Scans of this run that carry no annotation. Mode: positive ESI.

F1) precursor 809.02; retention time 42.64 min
strong (>30%): 341.9926 149.0233 316.0134 342.9911 306.1018 350.0915 317.0116 307.1004 319.0107
medium (5-30%): 436.1073

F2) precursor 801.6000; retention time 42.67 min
strong (>30%): 413.2659 167.0340
medium (5-30%): 301.1407 168.0374 353.1255 189.0158
weak (<5%): 357.2083 335.1155

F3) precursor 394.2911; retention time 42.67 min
strong (>30%): 149.0234 150.0267
medium (5-30%): 71.0863 57.0707 151.0282
weak (<5%): 72.0896 58.0741 167.0339

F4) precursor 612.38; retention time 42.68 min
strong (>30%): 342.9906 341.9932 307.0990 317.0107 149.0232 437.1047 324.9792 316.0137 319.0105 351.0881

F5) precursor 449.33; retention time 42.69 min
strong (>30%): 149.0233 211.9763 207.0651
medium (5-30%): 193.9656 105.0340 242.0018 167.0340 165.0182 150.0266 165.9715

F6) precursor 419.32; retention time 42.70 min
strong (>30%): 149.0233
medium (5-30%): 105.0339 342.9901 127.1118 150.0268 324.9796 219.9900 307.0989 341.9928 125.0962

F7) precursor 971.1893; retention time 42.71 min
strong (>30%): 149.0234 357.2083
medium (5-30%): 505.2246 339.1974 358.2115 375.2191 150.0266 506.2275 167.0339 617.3499

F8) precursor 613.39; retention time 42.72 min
strong (>30%): 105.0339 342.9901 149.0233 319.0111 341.9929 307.0993
medium (5-30%): 344.9903 324.9789 317.0113 263.0576

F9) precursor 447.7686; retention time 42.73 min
strong (>30%): 71.0863 211.9764 193.9660
medium (5-30%): 149.0233 207.0652 105.0338 242.0022 417.1552 418.1577 323.0945

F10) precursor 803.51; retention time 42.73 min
strong (>30%): 413.2659 301.1407
medium (5-30%): 414.2691 357.2080
weak (<5%): 189.0160 302.1443 171.0053 415.2729 167.0340 339.1972

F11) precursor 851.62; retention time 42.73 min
strong (>30%): 357.2081 458.9093 358.2113 505.2242 506.2274 550.2382
medium (5-30%): 339.1972 375.2193 262.9637 325.9872

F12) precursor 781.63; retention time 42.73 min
strong (>30%): 393.2971 413.2657
medium (5-30%): 167.0340 301.1410
weak (<5%): 281.1710 168.0373 241.1797 357.2081

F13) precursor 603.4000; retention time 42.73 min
strong (>30%): 353.1270 149.0233 335.1163 217.9981 330.1230
medium (5-30%): 342.9905 331.1212 241.0015 218.9950 319.0110

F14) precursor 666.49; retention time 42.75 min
strong (>30%): 149.0233 359.0280 175.1329 227.2003
medium (5-30%): 199.1691 157.1223 233.1744 228.2038 360.0288 225.0428

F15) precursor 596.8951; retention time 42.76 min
strong (>30%): 149.0233 357.2081
medium (5-30%): 375.2186 339.1967 358.2112 150.0267 105.0338 167.0340 505.2242
weak (<5%): 329.0493

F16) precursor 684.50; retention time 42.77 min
strong (>30%): 149.0233 175.1328 359.0279
medium (5-30%): 372.8935 383.8850 382.8778 285.0093 233.1746 157.1223 356.8983

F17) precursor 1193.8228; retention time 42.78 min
strong (>30%): 413.2658 149.0233 301.1406
medium (5-30%): 414.2689 150.0266 189.0158 167.0338 171.0052 302.1440 151.0283

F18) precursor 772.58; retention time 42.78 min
strong (>30%): 413.2659 414.2692
medium (5-30%): 301.1406 302.1440 415.2727
weak (<5%): 189.0158 175.1328 357.2079 171.0054 341.3048

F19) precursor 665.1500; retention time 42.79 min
strong (>30%): 227.2004 199.1693 149.0234 175.1329 359.0282
medium (5-30%): 255.2317 171.1380 228.2039 157.1224 200.1727

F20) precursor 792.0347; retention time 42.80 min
strong (>30%): 149.0233 357.2082
medium (5-30%): 375.2188 339.1973 505.2244 358.2115 150.0266 167.0339 319.0104
weak (<5%): 506.2271

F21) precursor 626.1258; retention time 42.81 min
strong (>30%): 149.0233 227.2004
medium (5-30%): 175.1329 249.9561 157.1223 211.9761 167.0339 233.1747 150.0267 383.8852

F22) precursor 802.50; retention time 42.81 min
strong (>30%): 413.2658
medium (5-30%): 301.1407 167.0338 414.2692 357.2076 168.0374
weak (<5%): 189.0162 302.1436 339.1968 171.0051

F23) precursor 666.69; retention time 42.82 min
strong (>30%): 359.0281 233.1745
medium (5-30%): 360.0285 383.8853 285.0091 355.0699 310.3100 299.0616 239.0942 291.2164

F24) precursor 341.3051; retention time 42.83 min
strong (>30%): 57.0707 71.0863 85.1018 95.0862
medium (5-30%): 81.0705 57.0344 69.0705 109.1014 83.0862 97.1016

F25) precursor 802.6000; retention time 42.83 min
strong (>30%): 413.2658
medium (5-30%): 301.1406 414.2689 357.2086 167.0339 189.0158
weak (<5%): 302.1438 171.0054 168.0373 353.1263

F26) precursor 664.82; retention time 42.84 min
strong (>30%): 227.2004 199.1692 149.0233
medium (5-30%): 175.1329 359.0281 255.2315 171.1379 228.2038 200.1726 157.1223

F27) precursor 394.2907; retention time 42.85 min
strong (>30%): 149.0234 150.0267
medium (5-30%): 71.0863 57.0707 151.0282
weak (<5%): 72.0896 58.0741 167.0339

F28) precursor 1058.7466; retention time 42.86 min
strong (>30%): 357.2080 375.2187
medium (5-30%): 358.2112 339.1969 149.0232 376.2213 505.2238 211.9762 105.0339 328.1801

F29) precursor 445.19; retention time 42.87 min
strong (>30%): 417.1547
medium (5-30%): 418.1577 419.1532 359.0280 416.1473 167.0553
weak (<5%): 211.9762 360.0289 149.0235 149.0446

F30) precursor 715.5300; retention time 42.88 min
strong (>30%): 341.3046 149.0233
medium (5-30%): 175.1329 416.1468 227.2003 285.2784 267.2679 233.1745 157.1222
weak (<5%): 167.0338

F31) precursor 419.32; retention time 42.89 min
strong (>30%): 149.0233
medium (5-30%): 105.0339 129.0546 150.0266 342.9900 307.0992 111.0443 219.9904
weak (<5%): 167.0338 221.9860

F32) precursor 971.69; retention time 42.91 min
strong (>30%): 149.0234 357.2083
medium (5-30%): 505.2245 339.1974 375.2189 358.2114 506.2280 150.0267 319.0110 167.0339

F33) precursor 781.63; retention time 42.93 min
strong (>30%): 393.2971 413.2657
medium (5-30%): 301.1407 167.0340 227.2003 357.2086
weak (<5%): 281.1722 168.0369

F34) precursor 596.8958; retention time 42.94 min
strong (>30%): 149.0233 357.2082
medium (5-30%): 375.2189 339.1975 358.2116 105.0339 150.0266 117.0913 505.2230 167.0339

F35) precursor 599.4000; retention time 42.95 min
strong (>30%): 149.0233 357.2082
medium (5-30%): 375.2187 358.2117 339.1973 150.0265 505.2229 342.9885 319.0107 167.0339

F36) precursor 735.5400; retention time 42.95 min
strong (>30%): 341.3047
medium (5-30%): 342.3080 267.2680 285.2785 175.1329 174.9922
weak (<5%): 268.2712 343.3104 167.0339 249.2575

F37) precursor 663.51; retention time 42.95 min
strong (>30%): 227.2005 199.1693
medium (5-30%): 255.2317 228.2039 175.1329 149.0234 171.1380 200.1727 233.1745 157.1224

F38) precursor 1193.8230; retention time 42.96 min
strong (>30%): 413.2659 301.1407 149.0233
medium (5-30%): 414.2690 189.0158 171.0052 150.0267 302.1440 357.2083
weak (<5%): 167.0339

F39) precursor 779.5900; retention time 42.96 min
strong (>30%): 167.0338 227.2003
medium (5-30%): 241.1792 259.1907 168.0372
weak (<5%): 228.2027 242.1826 319.0085 719.8646 279.1581

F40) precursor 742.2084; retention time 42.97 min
strong (>30%): 310.1583 329.1771 211.9766 175.1329 477.1932 347.1873 382.3000 381.2976 299.0612 311.1637

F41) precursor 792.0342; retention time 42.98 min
strong (>30%): 149.0233 357.2083
medium (5-30%): 375.2190 505.2244 339.1972 358.2116 150.0266 167.0340 319.0107 344.9897

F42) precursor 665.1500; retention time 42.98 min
strong (>30%): 227.2005 199.1693
medium (5-30%): 228.2038 175.1329 149.0233 200.1727 255.2316 359.0282 171.1380 157.1223

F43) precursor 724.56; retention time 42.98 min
strong (>30%): 255.2316 171.1379
medium (5-30%): 256.2349 175.1329 227.2003 199.1691 172.1412 233.1743 157.1223
weak (<5%): 336.1853

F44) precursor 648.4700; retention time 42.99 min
strong (>30%): 227.2004
medium (5-30%): 233.1746 228.2037 318.9192 320.0707
weak (<5%): 341.3037 309.2265 291.2153 264.0641 251.1846

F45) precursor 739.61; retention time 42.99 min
strong (>30%): 381.2971 310.1585
medium (5-30%): 382.2999 329.1771 211.9766 175.1329 477.1929 382.2183 308.1408 347.1874

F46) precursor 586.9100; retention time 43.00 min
strong (>30%): 149.0233 357.2084 218.9951 331.1203 375.2195
medium (5-30%): 330.1239 217.9988 175.1329 227.2007 129.0547

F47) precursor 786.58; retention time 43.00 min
strong (>30%): 394.3007 393.2971 413.2660 414.2691
medium (5-30%): 395.3037 301.1407 415.2729 302.1440
weak (<5%): 281.1716 282.1750

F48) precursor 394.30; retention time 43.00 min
strong (>30%): 149.0234 150.0267
medium (5-30%): 71.0863 57.0707 151.0283
weak (<5%): 72.0895 167.0338 58.0742

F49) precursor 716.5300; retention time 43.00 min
strong (>30%): 341.3047
medium (5-30%): 149.0234 342.3080 267.2680 285.2786 175.1330 227.2005
weak (<5%): 233.1743 416.1471 157.1224

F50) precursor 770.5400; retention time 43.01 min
strong (>30%): 413.2659
medium (5-30%): 301.1407 414.2691 357.2083 341.3047 167.0338
weak (<5%): 338.1891 189.0157 339.1956 171.0050

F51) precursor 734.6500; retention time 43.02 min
strong (>30%): 341.3048
medium (5-30%): 342.3080 267.2680 285.2786 175.1329
weak (<5%): 268.2714 249.2574 174.9922 233.1745 157.1224

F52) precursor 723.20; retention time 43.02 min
strong (>30%): 255.2317 171.1380
medium (5-30%): 175.1329 227.2005 199.1694 256.2349 233.1746 157.1224
weak (<5%): 393.2973 172.1413

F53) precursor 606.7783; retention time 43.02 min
strong (>30%): 229.0086 149.0234 175.1330 353.1273 319.0112 346.9866 321.0070 157.1224 344.9903 335.1167

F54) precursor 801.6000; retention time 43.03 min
strong (>30%): 413.2659 167.0338
medium (5-30%): 301.1404 357.2086 168.0371 339.1967 505.2226
weak (<5%): 375.2160 189.0156 358.2112

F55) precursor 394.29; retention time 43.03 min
strong (>30%): 149.0234 150.0267
medium (5-30%): 71.0863 57.0707 151.0283
weak (<5%): 72.0896 58.0741 167.0338

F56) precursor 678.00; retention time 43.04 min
strong (>30%): 227.2005 199.1693 149.0234
medium (5-30%): 175.1330 255.2317 157.1224 171.1380 233.1750 150.0268 167.0338

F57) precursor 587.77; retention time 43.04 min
strong (>30%): 149.0234 357.2082 331.1201 218.9952 330.1232 217.9986 375.2198
medium (5-30%): 175.1329 202.9845 353.1272

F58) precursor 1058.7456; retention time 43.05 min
strong (>30%): 357.2083 375.2189
medium (5-30%): 358.2112 339.1974 376.2221 211.9766 505.2249 149.0233 105.0339
weak (<5%): 340.1997

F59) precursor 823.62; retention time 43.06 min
strong (>30%): 227.2004
medium (5-30%): 228.2037 149.0233 255.2316 199.1692
weak (<5%): 117.0913 115.0757 175.1330 256.2347

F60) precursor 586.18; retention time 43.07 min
strong (>30%): 149.0233 357.2083 331.1203 218.9948 330.1230 217.9983 227.2001
medium (5-30%): 375.2189 339.1964 175.1329

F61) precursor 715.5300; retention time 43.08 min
strong (>30%): 341.3047
medium (5-30%): 149.0234 175.1329 267.2680 285.2786 227.2004 233.1746 157.1223
weak (<5%): 249.2575 343.1935

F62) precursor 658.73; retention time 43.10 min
strong (>30%): 233.1745 227.2005 447.2926
medium (5-30%): 563.3763 505.3332 621.4196 291.2159 389.2515 341.3051 251.1846

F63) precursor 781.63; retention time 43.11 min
strong (>30%): 393.2971 413.2660 227.2004
medium (5-30%): 167.0340 301.1411 357.2090 228.2040
weak (<5%): 168.0372 375.2186 281.1710

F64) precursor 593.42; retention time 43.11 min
strong (>30%): 218.9951 331.1206 330.1231 217.9986 149.0234 285.0098 202.9849 227.2004 199.1693 315.1094

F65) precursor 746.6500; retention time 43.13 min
strong (>30%): 241.1795 175.1329 259.1901 341.3045 233.1745 157.1224 555.3192
medium (5-30%): 329.1771 185.0811 184.0732

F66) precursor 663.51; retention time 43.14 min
strong (>30%): 227.2005 199.1693
medium (5-30%): 255.2317 228.2038 200.1726 171.1380 175.1329 149.0233
weak (<5%): 157.1224 233.1745

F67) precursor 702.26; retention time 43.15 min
strong (>30%): 149.0233 175.1329 359.0280 355.0696 285.0093 312.3257 299.0612
medium (5-30%): 233.1745 157.1223 223.0635

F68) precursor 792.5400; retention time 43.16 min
strong (>30%): 149.0233 357.2083
medium (5-30%): 505.2242 339.1974 375.2190 358.2114 319.0108 344.9901 167.0339 150.0266

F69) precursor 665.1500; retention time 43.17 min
strong (>30%): 227.2004 199.1692
medium (5-30%): 149.0233 228.2038 175.1329 255.2316 200.1726 359.0280 171.1379 157.1223

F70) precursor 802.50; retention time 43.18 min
strong (>30%): 413.2657 357.2082
medium (5-30%): 301.1406 414.2690 167.0338 339.1971 375.2193 358.2118 168.0370 505.2273

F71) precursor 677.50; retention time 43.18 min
strong (>30%): 149.0234 175.1329 157.1223 393.2979 233.1746
medium (5-30%): 227.2004 334.9147 150.0266 288.2889 335.9202

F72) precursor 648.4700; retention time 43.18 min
strong (>30%): 227.2005 149.0234 175.1330
medium (5-30%): 157.1224 233.1745 228.2039 318.9196 341.3052 167.0339 159.1381

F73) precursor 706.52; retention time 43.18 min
strong (>30%): 149.0234 255.2317 175.1329 171.1380 227.2005 157.1224 233.1745
medium (5-30%): 199.1694 462.1892 167.0341

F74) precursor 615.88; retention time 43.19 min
strong (>30%): 342.9900 319.0106 149.0233 344.9903 317.0107 307.0993 324.9785 263.0577 321.0060 351.0888

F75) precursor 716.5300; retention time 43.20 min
strong (>30%): 341.3048
medium (5-30%): 342.3080 267.2680 285.2785 227.2003 233.1747
weak (<5%): 249.2576 268.2710

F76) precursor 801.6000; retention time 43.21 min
strong (>30%): 413.2657 167.0338 357.2084
medium (5-30%): 301.1407 168.0371 339.1979 505.2241 375.2188 358.2120
weak (<5%): 189.0154

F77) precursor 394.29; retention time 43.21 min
strong (>30%): 149.0234 150.0267
medium (5-30%): 71.0863 57.0708 151.0285
weak (<5%): 72.0896 58.0741 167.0340

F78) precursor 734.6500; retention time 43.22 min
strong (>30%): 341.3049
medium (5-30%): 342.3083 267.2682 175.1330 285.2786
weak (<5%): 233.1748 157.1224 268.2714 249.2576 174.9924

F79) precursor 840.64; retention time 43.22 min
strong (>30%): 227.2006
medium (5-30%): 149.0234 228.2039 255.2317 199.1694
weak (<5%): 167.0340 117.0913 357.2085 217.9984 150.0268

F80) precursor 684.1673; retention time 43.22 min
strong (>30%): 175.1329 149.0234 312.3260 372.8935 359.0281 383.8850 382.8781 233.1747 157.1224 227.2004

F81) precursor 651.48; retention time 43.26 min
strong (>30%): 149.0233 175.1329 227.2004 157.1223 233.1746
medium (5-30%): 383.8857 228.2040 147.0652 171.1380 211.9771

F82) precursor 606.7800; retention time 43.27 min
strong (>30%): 149.0234 175.1330 319.0111 344.9903 346.9846 263.0578 229.0090 321.0061 353.1289 157.1221

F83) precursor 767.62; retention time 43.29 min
strong (>30%): 167.0338 394.3002 393.2968 395.3042
medium (5-30%): 357.2088 341.3040 331.1208 218.9953 358.2135 505.2259

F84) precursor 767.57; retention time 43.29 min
strong (>30%): 167.0339 394.3005 393.2972 395.3038 357.2087
medium (5-30%): 341.3044 331.1200 427.2357 339.1967 218.9949

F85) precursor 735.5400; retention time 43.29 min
strong (>30%): 341.3048
medium (5-30%): 342.3080 267.2680 285.2786 175.1328 268.2716
weak (<5%): 343.3109 249.2574 157.1223 233.1748

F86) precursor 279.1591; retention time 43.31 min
strong (>30%): 149.0233
medium (5-30%): 179.0001 118.9429 160.9895 57.0707 150.0267 136.9532
weak (<5%): 71.0863

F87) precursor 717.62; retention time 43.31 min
strong (>30%): 341.3047
medium (5-30%): 342.3079 267.2680 285.2786 175.1329
weak (<5%): 149.0233 227.2004 249.2575 233.1747 286.2817

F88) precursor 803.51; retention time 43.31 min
strong (>30%): 413.2659 357.2083 301.1408
medium (5-30%): 414.2692 339.1969 375.2191 358.2115 505.2248 189.0156 302.1430

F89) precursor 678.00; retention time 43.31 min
strong (>30%): 149.0234 227.2004 175.1329 255.2317 199.1692 171.1380 393.2977 233.1745 157.1223
medium (5-30%): 341.3044

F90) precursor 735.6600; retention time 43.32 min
strong (>30%): 341.3046 342.3080
medium (5-30%): 267.2679 285.2787 175.1329 268.2713
weak (<5%): 343.3109 249.2572 286.2823 157.1223

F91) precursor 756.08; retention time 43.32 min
strong (>30%): 241.1796 458.1705 357.2082 570.2958 259.1902 571.2950 459.1689 573.2934 461.1679 346.0452

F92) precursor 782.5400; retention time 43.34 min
strong (>30%): 393.2971 413.2659
medium (5-30%): 394.3007 357.2079 301.1408 227.2003 414.2690
weak (<5%): 485.2569 167.0336 228.2042

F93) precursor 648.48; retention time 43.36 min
strong (>30%): 227.2003 233.1747
medium (5-30%): 341.3037 318.9205 228.2035 362.1369 393.2979 291.2158 213.1848 251.1847

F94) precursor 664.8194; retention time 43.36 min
strong (>30%): 227.2005 255.2316 199.1693 171.1380
medium (5-30%): 175.1329 149.0234 359.0282 228.2038 157.1224 233.1745

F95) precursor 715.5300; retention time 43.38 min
strong (>30%): 341.3047
medium (5-30%): 267.2681 285.2785 149.0234
weak (<5%): 175.1330 249.2573 227.2003

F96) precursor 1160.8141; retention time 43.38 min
strong (>30%): 357.2083 375.2191
medium (5-30%): 358.2114 339.1971 149.0234 505.2246 341.3050 376.2220 211.9766 105.0338

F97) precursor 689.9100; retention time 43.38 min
strong (>30%): 175.1330 149.0234 233.1746 157.1224
medium (5-30%): 341.3044 298.3099 390.1666 357.2081 393.2962 389.1604

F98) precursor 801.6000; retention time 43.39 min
strong (>30%): 413.2661 167.0339 357.2080
medium (5-30%): 168.0372 301.1405 375.2180 339.1971 505.2264 358.2119
weak (<5%): 189.0160

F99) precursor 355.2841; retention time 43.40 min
strong (>30%): 95.0861 81.0705 69.0707 83.0862 109.1016 97.1017 121.1015 67.0549 57.0708 135.1169

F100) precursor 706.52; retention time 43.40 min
strong (>30%): 175.1329 149.0234 233.1743 255.2316 157.1223 227.2005
medium (5-30%): 199.1691 341.3047 171.1379 462.1885

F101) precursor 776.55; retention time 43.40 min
strong (>30%): 167.0339
medium (5-30%): 241.1796 259.1904 357.2068 505.2216
weak (<5%): 359.0281 279.1588 339.1963 355.0698 342.9887

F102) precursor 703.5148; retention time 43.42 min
strong (>30%): 149.0233 175.1329 312.3257 359.0281 285.0093 355.0696 299.0612
medium (5-30%): 233.1745 157.1223 225.0424

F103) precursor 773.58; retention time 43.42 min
strong (>30%): 413.2658 414.2693 301.1402
medium (5-30%): 357.2082 341.3051 339.1950 358.2114 415.2721 302.1455 338.1895

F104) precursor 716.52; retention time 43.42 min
strong (>30%): 341.3047
medium (5-30%): 342.3079 285.2785 267.2680
weak (<5%): 249.2575

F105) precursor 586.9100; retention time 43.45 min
strong (>30%): 149.0233 357.2082 218.9950 331.1202 375.2192 330.1228 217.9985
medium (5-30%): 339.1965 129.0547 358.2118

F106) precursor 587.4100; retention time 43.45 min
strong (>30%): 357.2083 149.0233 218.9949 331.1199 375.2183 330.1228
medium (5-30%): 217.9985 202.9846 129.0547 358.2113

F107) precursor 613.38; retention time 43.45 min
strong (>30%): 149.0233 342.9901 341.9922 307.0993 317.0109 319.0111 175.1330 344.9899 227.2003 324.9791

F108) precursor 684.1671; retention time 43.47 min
strong (>30%): 149.0234 175.1329 359.0280 312.3259
medium (5-30%): 157.1223 372.8937 233.1743 285.0095 355.0692 383.8851

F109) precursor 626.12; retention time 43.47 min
strong (>30%): 149.0234 227.2004 175.1329
medium (5-30%): 157.1224 233.1742 167.0337 355.0690 285.0090 150.0267 341.3050

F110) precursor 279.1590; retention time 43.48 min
strong (>30%): 149.0234
medium (5-30%): 179.0001 118.9429 57.0707 160.9895 150.0267 136.9532
weak (<5%): 71.0863

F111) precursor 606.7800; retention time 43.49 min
strong (>30%): 175.1329 149.0233 157.1223 233.1745
medium (5-30%): 133.0859 353.1272 129.0547 319.0111 229.0085 344.9894

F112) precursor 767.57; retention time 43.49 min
strong (>30%): 167.0339
medium (5-30%): 394.2998 341.3041 393.2963 357.2081 395.3028 168.0377
weak (<5%): 331.1205 279.1585 427.2371

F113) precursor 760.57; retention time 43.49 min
strong (>30%): 357.2080 341.3046 356.2112 338.1907 241.1808 339.1962 413.2347 375.2181 259.1900
medium (5-30%): 271.0104

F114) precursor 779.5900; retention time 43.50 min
strong (>30%): 227.2004 167.0339
medium (5-30%): 241.1799 228.2030 259.1904 168.0372 199.1693 255.2309 242.1828 227.1794

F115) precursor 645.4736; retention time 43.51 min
strong (>30%): 175.1329 149.0233 157.1223 233.1744
medium (5-30%): 341.3045 284.2947 211.9766 285.2991 264.0653 357.2086

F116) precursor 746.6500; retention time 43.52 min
strong (>30%): 341.3046 433.2453 357.2085 430.2480 431.2463
medium (5-30%): 342.3081 175.1328 435.2405 356.2122 338.1901

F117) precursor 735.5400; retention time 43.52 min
strong (>30%): 341.3046
medium (5-30%): 342.3079 267.2679 285.2784 268.2712
weak (<5%): 249.2577 343.3110 378.2887 175.1329

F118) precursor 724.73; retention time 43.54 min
strong (>30%): 255.2316 291.2151 341.3046 393.2967 413.2705
medium (5-30%): 349.2573 309.2270 279.2318 307.2630 297.2414

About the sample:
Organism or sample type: Theonella swinhoei
MS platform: Q Exactive
Material: whole sponge
Strain: yellow chemotype
Study: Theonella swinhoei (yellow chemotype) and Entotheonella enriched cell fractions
